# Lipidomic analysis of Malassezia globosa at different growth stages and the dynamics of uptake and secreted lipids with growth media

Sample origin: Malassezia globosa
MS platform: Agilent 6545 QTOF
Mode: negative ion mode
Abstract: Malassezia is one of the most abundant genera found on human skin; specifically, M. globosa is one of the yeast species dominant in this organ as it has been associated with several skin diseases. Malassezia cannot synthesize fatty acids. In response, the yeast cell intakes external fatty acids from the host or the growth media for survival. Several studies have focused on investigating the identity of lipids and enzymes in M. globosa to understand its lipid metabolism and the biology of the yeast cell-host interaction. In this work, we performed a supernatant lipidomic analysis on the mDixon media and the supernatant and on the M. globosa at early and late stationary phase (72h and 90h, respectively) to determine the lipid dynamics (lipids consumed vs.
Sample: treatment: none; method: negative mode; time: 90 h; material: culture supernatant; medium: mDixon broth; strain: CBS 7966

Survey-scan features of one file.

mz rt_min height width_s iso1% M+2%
435.293 1.87 4.1e3 3 33 -
339.202 1.88 2.8e3 3 27 -
465.287 1.90 1.1e4 3 25 8
419.282 1.90 9.4e3 3 25 6
309.175 2.00 3.5e4 2 13 -
421.228 2.00 4.0e3 5 35 -
325.186 2.02 3.3e4 5 - -
339.201 2.02 2.2e4 5 - -
313.240 2.02 7.0e3 3 25 -
703.464 2.02 6.4e3 4 55 27
481.299 2.02 5.3e3 5 34 -
809.578 2.03 4.4e4 3 51 23
454.283 2.03 1.4e4 4 28 6
505.298 2.03 3.8e3 4 - -
507.294 2.03 3.7e3 4 51 46
578.302 2.03 3.5e3 4 - -
489.305 2.03 2.9e3 4 39 20
391.292 2.03 5.0e5 6 - -
783.585 2.03 5.0e5 4 - -
784.586 2.03 4.6e5 3 38 7
392.291 2.03 4.1e5 4 18 2
437.293 2.03 2.8e5 4 28 5
427.264 2.03 6.1e4 4 26 31
805.561 2.03 1.3e4 4 58 16
1183.860 2.03 1.2e4 3 74 34
808.579 2.03 9.9e3 4 - -
827.588 2.03 8.8e3 4 52 22
312.173 2.03 7.9e3 5 - -
579.299 2.03 5.5e3 3 38 21
463.289 2.03 4.8e3 5 31 -
434.298 2.03 4.2e3 5 - -
718.482 2.03 3.6e3 4 35 -
476.302 2.03 3.5e3 3 40 65
337.206 2.03 3.2e3 5 28 -
821.536 2.03 3.1e3 4 70 35
506.297 2.03 3.0e3 5 - -
551.288 2.04 5.5e3 4 41 29
489.185 2.04 3.0e3 3 - -
550.292 2.04 3.0e3 5 - -
435.294 2.04 1.7e4 6 31 -
813.590 2.04 7.7e3 3 58 22
326.189 2.04 7.6e3 5 - -
479.301 2.04 3.7e3 7 - -
505.282 2.04 3.2e3 5 - -
275.170 2.04 3.1e3 4 19 -
467.303 2.05 1.0e4 3 34 10
717.479 2.05 7.3e3 4 - -
293.180 2.05 6.2e3 5 - -
340.205 2.05 5.3e3 5 - -
731.495 2.05 4.7e3 4 - -
518.350 2.05 3.8e3 2 35 -
471.271 2.05 2.9e3 5 - -
311.170 2.05 3.0e4 5 - -
265.149 2.05 7.6e3 5 - -
297.154 2.05 6.7e3 4 19 -
139.007 2.05 4.0e3 6 - -
852.601 2.07 6.4e3 2 55 18
460.308 2.09 1.5e4 4 33 7
430.298 2.10 7.9e3 7 - -
315.255 2.12 6.7e3 3 22 -
284.224 2.20 3.7e3 3 22 -
334.240 2.22 1.5e4 3 23 4
358.240 2.26 4.1e3 3 - -
982.990 2.32 3.5e3 43 25 -
248.972 2.34 3.5e3 108 - -
132.868 2.46 1.0e4 223 - -
310.240 2.55 7.6e3 4 24 -
591.356 2.56 1.6e4 3 32 10
125.900 2.76 2.8e3 50 - -
465.287 2.80 1.1e4 4 29 9
419.282 2.88 2.1e5 3 27 4
839.569 2.88 1.8e4 2 54 19
455.258 2.88 7.3e3 2 27 31
298.240 2.88 6.2e3 3 25 -
325.186 2.88 4.6e3 3 19 -
339.201 2.88 3.6e3 3 28 -
311.170 2.88 3.5e3 3 24 -
463.289 2.88 4.3e3 3 42 -
1033.988 2.96 7.9e4 78 - -
336.256 3.03 4.0e4 4 24 3
123.902 3.04 3.4e3 69 - -
360.256 3.04 5.3e3 4 36 -
297.245 3.30 4.6e3 4 - -
386.271 3.31 3.8e3 4 - -
324.256 3.32 4.0e3 4 27 -
421.297 3.42 2.8e3 4 44 -
336.256 3.56 4.3e3 4 - -
170.833 3.57 3.5e3 142 - -
172.830 3.66 3.0e3 25 - -
982.990 3.68 2.9e3 18 - -
356.263 3.73 3.5e3 3 20 -
312.256 3.75 1.5e5 4 18 3
625.519 3.75 5.6e3 2 35 11
338.253 3.75 2.8e3 4 21 -
325.185 3.76 3.0e3 4 - -
112.986 3.76 1.2e4 5 - -
168.836 4.01 3.3e3 27 - -
271.229 4.11 1.4e4 4 20 -
338.271 4.25 1.1e5 4 22 -
340.277 4.27 3.2e3 4 - -
1033.988 4.38 8.7e4 102 - -
326.271 4.44 5.3e3 4 - -
338.271 4.47 5.4e3 5 34 -
271.229 4.47 4.6e3 4 20 -
838.585 4.58 3.1e3 5 - -
297.245 4.68 6.6e3 4 21 -
838.585 4.78 3.0e3 4 73 28
326.271 4.79 3.7e3 4 23 -
968.006 5.08 4.9e3 89 - -
297.245 5.08 3.9e3 4 - -
797.559 5.28 5.2e3 5 62 -
301.218 5.31 4.4e3 4 21 -
283.265 5.66 3.1e3 5 - -
340.287 5.92 5.6e4 4 22 4
401.293 5.95 3.4e3 5 - -
445.319 6.03 5.5e3 4 34 -
489.345 6.07 6.4e3 4 30 -
533.371 6.09 6.1e3 4 34 10
165.979 6.09 3.7e3 4 17 -
665.450 6.10 4.9e3 3 34 -
577.397 6.10 4.7e3 4 39 12
621.424 6.11 5.9e3 3 35 13
203.016 6.12 4.3e3 20 - -
339.234 6.13 3.0e4 4 29 5
327.234 6.20 4.5e3 4 33 -
253.218 6.22 6.2e3 4 - -
299.260 6.27 5.4e3 5 27 -
1033.988 6.38 7.6e4 74 - -
325.185 6.43 5.3e3 5 24 -
339.201 6.43 4.9e3 4 28 -
311.170 6.45 3.9e3 5 - -
303.234 6.48 1.6e4 3 21 3
204.018 6.50 4.5e3 11 - -
130.996 6.55 3.6e3 11 - -
299.261 6.56 2.8e3 4 - -
822.591 6.58 5.4e3 3 66 24
203.016 6.58 4.0e3 8 - -
443.265 6.61 3.3e3 3 - -
429.269 6.62 1.7e4 3 28 5
471.278 6.62 8.7e3 3 41 21
470.281 6.62 6.1e3 3 - -
667.535 6.62 5.2e3 2 32 -
445.280 6.62 3.3e3 3 30 -
428.272 6.62 4.5e3 2 - -
279.234 6.67 7.2e4 2 18 2
329.250 6.72 4.7e3 3 - -
158.012 6.74 9.0e3 50 - -
202.019 6.77 4.2e3 37 - -
781.564 6.89 4.0e3 3 63 21
781.564 7.00 7.6e3 3 57 24
175.003 7.02 3.1e3 37 - -
305.250 7.04 3.4e3 2 24 -
205.014 7.06 4.8e3 39 - -
131.014 7.08 6.4e3 38 - -
130.017 7.14 4.9e3 38 - -
159.009 7.21 1.3e4 38 - -
487.310 7.24 4.2e3 32 - -
130.996 7.27 5.1e3 37 - -
382.334 7.32 3.1e3 2 34 -
305.250 7.32 5.8e3 3 19 -
417.323 7.32 2.9e3 6 39 -
255.234 7.33 2.0e5 3 17 -
293.179 7.33 6.2e3 3 24 -
451.327 7.33 2.9e3 3 - -
311.170 7.33 1.2e4 3 27 10
415.251 7.33 7.8e3 3 28 12
414.254 7.33 6.6e3 2 - -
387.239 7.33 4.6e3 2 20 -
409.280 7.33 4.3e3 3 25 -
325.185 7.34 1.7e4 3 22 5
339.201 7.34 1.2e4 3 23 7
437.311 7.34 5.7e3 4 33 -
423.296 7.34 4.4e3 4 - -
337.207 7.34 4.1e3 3 21 -
511.475 7.34 4.0e3 3 39 -
257.240 7.34 4.0e3 3 - -
265.149 7.34 3.4e3 3 - -
1033.988 7.35 7.9e4 75 - -
223.029 7.37 2.8e3 6 - -
159.009 7.40 1.1e4 8 9 8
202.019 7.40 4.4e3 8 - -
131.014 7.42 5.9e3 8 - -
130.017 7.42 5.3e3 8 - -
204.018 7.43 3.7e3 8 - -
130.997 7.45 5.1e3 8 - -
205.014 7.46 4.5e3 8 - -
203.016 7.46 3.6e3 8 - -
158.012 7.47 8.4e3 8 - -
487.310 7.49 4.4e3 8 - -
130.000 7.49 2.9e3 8 - -
339.201 7.54 1.3e4 3 23 6
441.267 7.54 9.0e3 3 32 14
440.270 7.54 7.5e3 2 - -
451.327 7.54 6.5e3 3 32 -
293.179 7.54 5.6e3 4 22 -
413.254 7.54 3.8e3 3 - -
745.612 7.54 3.6e3 4 53 24
281.250 7.55 3.8e5 3 23 3
325.185 7.55 1.9e4 3 19 5
311.170 7.55 1.3e4 3 20 5
